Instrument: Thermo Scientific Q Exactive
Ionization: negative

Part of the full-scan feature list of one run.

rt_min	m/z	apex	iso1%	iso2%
2.99	285.207	8.5e5	17	-
2.99	427.169	4.8e5	-	-
2.99	331.142	3.6e5	36	-
2.99	423.165	3.5e5	-	-
2.99	353.233	1.3e5	-	-
2.99	342.134	1.3e5	-	-
2.99	332.150	1.2e5	-	-
2.99	453.132	1.1e5	-	-
2.99	620.334	4.1e5	-	-
2.99	367.212	2.4e5	-	-
2.99	697.356	2.2e5	-	-
2.99	340.174	2.0e5	-	-
2.99	369.228	1.8e5	-	-
2.99	278.153	1.4e5	-	-
2.99	434.162	1.4e5	-	-
2.99	588.330	1.4e5	-	-
2.99	410.152	1.2e5	-	-
2.99	353.137	1.2e5	-	-
2.99	355.152	1.2e5	-	-
3.00	629.365	2.6e5	36	-
3.00	426.196	1.9e5	-	-
3.00	454.284	1.7e5	-	-
3.00	680.414	1.6e5	-	-
3.00	511.703	1.5e5	-	-
3.00	231.123	1.5e5	-	-
3.00	354.134	1.4e5	-	-
3.00	399.679	1.4e5	-	-
3.00	652.383	1.4e5	-	-
3.00	537.664	1.3e5	-	-
3.00	403.189	1.1e5	-	-
3.00	257.176	5.4e5	20	-
3.00	525.664	2.6e5	-	-
3.00	190.051	2.3e5	-	-
3.00	428.211	1.6e5	-	-
3.00	429.165	1.6e5	-	-
3.00	271.191	1.6e5	-	-
3.00	315.145	1.5e5	-	-
3.00	608.300	1.5e5	-	-
3.00	474.147	1.5e5	-	-
3.00	341.137	1.4e5	-	-
